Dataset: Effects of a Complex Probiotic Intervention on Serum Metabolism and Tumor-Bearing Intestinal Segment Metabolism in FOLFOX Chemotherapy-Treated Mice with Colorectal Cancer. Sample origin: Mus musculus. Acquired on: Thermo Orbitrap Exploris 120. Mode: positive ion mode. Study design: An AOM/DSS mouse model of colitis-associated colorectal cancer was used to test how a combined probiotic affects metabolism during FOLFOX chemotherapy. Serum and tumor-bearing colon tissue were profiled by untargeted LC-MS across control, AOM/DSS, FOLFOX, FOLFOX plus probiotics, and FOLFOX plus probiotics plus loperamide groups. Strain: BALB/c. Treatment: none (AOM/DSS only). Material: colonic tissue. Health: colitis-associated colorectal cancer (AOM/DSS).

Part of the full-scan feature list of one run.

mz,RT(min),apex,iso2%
212.957,1.27,9.7e5,-
210.135,1.27,7.5e5,-
505.037,1.27,7.1e5,42
257.062,1.27,6.2e5,-
331.030,1.27,5.2e5,-
483.046,1.27,4.3e5,-
467.068,1.27,4.2e5,53
317.048,1.27,4.2e5,-
175.998,1.27,4.2e5,-
812.611,1.27,3.7e5,-
570.457,1.27,2.6e5,-
774.541,1.27,2.5e5,-
764.522,1.27,2.5e5,-
368.998,1.27,2.2e5,-
584.473,1.27,1.9e5,-
798.540,1.27,1.9e5,-
200.054,1.27,1.9e5,-
794.605,1.27,1.9e5,-
452.394,1.27,1.9e5,-
223.094,1.27,1.8e5,-
718.574,1.27,1.6e5,-
238.015,1.27,1.6e5,-
415.208,1.27,1.5e5,-
763.602,1.27,1.4e5,-
349.005,1.27,1.4e5,-
195.149,1.27,1.4e5,-
778.572,1.27,1.3e5,-
718.537,1.27,1.3e5,-
365.978,1.27,1.2e5,-
512.139,1.27,1.2e5,-
234.957,1.27,1.2e5,-
610.184,1.27,9.9e4,-
532.435,1.27,9.6e4,-
196.983,1.28,1.7e6,10
181.009,1.28,1.5e6,-
279.170,1.28,1.2e6,-
768.552,1.28,7.1e5,-
724.527,1.28,6.7e5,26
808.584,1.28,6.0e5,-
286.080,1.28,4.9e5,-
748.527,1.28,4.9e5,-
750.542,1.28,4.7e5,-
333.022,1.28,4.6e5,-
508.435,1.28,4.3e5,-
347.008,1.28,3.9e5,-
785.588,1.28,3.8e5,-
832.583,1.28,3.1e5,-
484.436,1.28,3.1e5,-
702.542,1.28,2.9e5,27
804.550,1.28,2.7e5,-
540.446,1.28,2.4e5,-
772.524,1.28,2.3e5,-
746.567,1.28,2.3e5,29
776.557,1.28,2.2e5,-
232.960,1.28,2.0e5,-
747.609,1.28,1.8e5,-
838.630,1.28,1.7e5,-
614.483,1.28,1.5e5,-
790.538,1.28,1.4e5,-
426.957,1.28,1.4e5,-
468.405,1.28,1.1e5,-
209.164,1.28,1.1e5,-
235.094,1.28,1.0e5,-
320.966,1.28,1.0e5,-
408.368,1.28,9.3e4,-
617.330,1.28,9.2e4,-
730.573,1.28,9.1e4,-
240.095,1.29,4.1e5,-
218.113,1.29,2.8e5,-
820.525,1.29,1.7e5,-
558.318,1.29,1.4e5,-
219.036,1.29,1.1e5,-
270.966,1.29,1.1e5,-
355.021,1.29,1.1e5,-
201.087,1.29,9.7e4,-
200.902,1.29,9.6e4,-
450.033,1.29,9.1e4,-
504.404,1.30,7.2e5,-
256.069,1.30,3.4e5,-
780.550,1.30,2.2e5,-
137.024,1.30,2.0e5,-
766.536,1.30,1.6e5,-
371.167,1.30,1.4e5,-
506.420,1.31,2.9e5,-
466.389,1.31,2.6e5,-
258.108,1.31,2.5e5,-
792.551,1.31,2.2e5,-
754.572,1.31,1.5e5,-
796.525,1.31,1.4e5,-
394.147,1.31,1.1e5,-
728.557,1.31,1.1e5,-
824.554,1.31,1.0e5,-
777.561,1.31,9.0e4,-
652.337,1.32,9.2e5,9
674.319,1.32,2.5e5,-
561.356,1.32,2.3e5,-
576.237,1.32,1.4e5,-
746.510,1.32,1.2e5,-
765.525,1.32,1.1e5,-
690.293,1.32,9.3e4,-
